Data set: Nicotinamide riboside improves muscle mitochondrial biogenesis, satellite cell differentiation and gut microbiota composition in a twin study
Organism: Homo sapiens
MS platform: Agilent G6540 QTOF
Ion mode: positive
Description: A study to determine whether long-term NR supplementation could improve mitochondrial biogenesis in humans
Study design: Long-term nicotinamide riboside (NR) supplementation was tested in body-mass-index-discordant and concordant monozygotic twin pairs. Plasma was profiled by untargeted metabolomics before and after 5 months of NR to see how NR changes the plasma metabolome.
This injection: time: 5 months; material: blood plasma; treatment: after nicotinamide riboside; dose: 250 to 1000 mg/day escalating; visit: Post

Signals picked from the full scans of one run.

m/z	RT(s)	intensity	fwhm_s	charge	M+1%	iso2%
821.415	33	1.0e3	3	-	-	-
170.118	33	9.9e2	5	-	-	-
1144.571	33	9.2e2	4	-	-	-
1100.546	33	9.1e2	4	-	-	-
615.487	33	8.2e2	8	-	-	-
798.407	33	7.9e2	6	-	-	-
585.476	33	7.7e2	10	-	-	-
239.081	33	7.5e2	5	-	-	-
538.537	33	6.7e2	9	-	-	-
890.448	33	6.3e2	5	-	-	-
203.065	34	8.2e2	4	-	-	-
672.525	34	8.1e2	8	-	-	-
601.471	34	7.9e2	7	-	-	-
334.308	34	7.0e2	9	-	-	-
1086.538	34	6.7e2	8	-	-	-
984.498	34	6.1e2	5	-	-	-
478.198	35	1.8e3	2	-	-	-
162.128	35	1.1e3	10	-	-	-
565.567	35	9.7e2	7	-	-	-
468.245	35	9.6e2	2	-	-	-
737.360	35	9.3e2	2	-	-	-
986.511	35	9.0e2	2	-	-	-
168.124	35	8.9e2	10	-	-	-
1288.650	35	8.7e2	3	1	91	-
125.071	35	6.5e2	4	-	-	-
1188.594	35	6.2e2	4	-	-	-
708.502	35	5.3e2	4	-	-	-
155.118	35	1.3e3	8	-	-	-
532.297	35	1.3e3	2	-	-	-
1274.631	35	7.9e2	3	-	-	-
1102.555	35	7.0e2	6	-	-	-
900.445	35	6.3e2	6	-	-	-
369.382	35	5.6e2	2	-	-	-
498.403	35	5.5e2	5	-	-	-
870.432	35	5.5e2	2	-	-	-
868.431	35	5.3e2	3	-	-	-
582.247	36	2.0e3	3	-	-	-
615.246	36	1.3e3	6	-	-	-
581.240	36	9.7e2	4	-	-	-
143.118	36	9.4e2	6	-	-	-
133.076	36	8.8e2	3	-	-	-
188.127	36	6.4e2	2	-	-	-
1058.532	36	5.8e2	4	-	-	-
278.191	37	1.9e3	5	-	-	-
428.374	37	1.3e3	4	-	-	-
172.956	37	1.3e3	5	-	-	-
195.148	37	1.2e3	6	-	-	-
707.493	37	1.1e3	4	-	-	-
316.322	37	9.2e2	7	-	-	-
285.301	37	8.7e2	9	-	-	-
195.185	37	7.3e2	5	-	-	-
72.044	37	6.7e2	4	-	-	-
914.459	37	6.3e2	6	-	-	-
214.182	37	6.2e2	6	-	-	-
183.112	37	5.1e2	4	-	-	-
218.079	37	1.0e3	7	-	-	-
128.107	37	1.0e3	6	-	-	-
105.954	38	1.5e3	4	-	-	-
346.133	38	6.0e2	3	-	-	-
365.346	38	5.0e2	3	-	-	-
354.339	38	4.6e2	4	-	-	-
178.159	38	1.3e3	7	-	-	-
289.293	38	5.1e2	4	-	-	-
192.106	39	2.0e3	2	-	-	-
194.117	39	1.7e3	6	-	-	-
900.683	39	1.2e3	2	-	-	-
902.699	39	1.2e3	2	1	77	-
154.087	39	9.3e2	6	-	-	-
172.133	39	7.9e2	9	-	-	-
242.221	39	7.7e2	7	-	-	-
237.233	39	7.1e2	2	-	-	-
600.255	39	6.3e2	4	-	-	-
228.233	40	1.9e3	2	-	-	-
166.063	42	1.2e3	3	-	-	-
496.341	42	1.0e3	2	-	-	-
1584.150	43	2.1e3	3	1	78	-
422.328	43	1.7e3	2	-	-	-
322.181	43	1.7e3	4	-	-	-
386.327	43	1.6e3	2	-	-	-
1164.811	43	1.1e3	4	2	130	-
1189.315	43	8.3e2	3	2	104	-
143.118	43	1.4e3	6	-	-	-
1177.315	43	9.5e2	4	2	123	-
852.608	43	9.3e2	5	-	-	-
845.607	43	8.8e2	5	-	-	-
1190.822	43	7.9e2	5	-	-	-
89.060	43	6.7e2	4	-	-	-
688.521	43	5.5e2	8	-	-	-
848.557	44	1.8e3	5	-	-	-
874.571	44	1.4e3	6	1	62	-
858.495	44	1.3e3	11	1	69	-
850.589	44	1.1e3	4	1	76	-
738.544	44	9.4e2	4	-	-	-
882.495	44	6.5e2	12	-	-	-
172.134	44	1.7e3	2	-	-	-
866.589	44	1.5e3	4	-	-	-
184.170	44	1.4e3	2	-	-	-
837.547	44	1.2e3	5	-	-	-
868.603	44	1.1e3	4	-	-	-
861.607	44	9.1e2	3	-	-	-
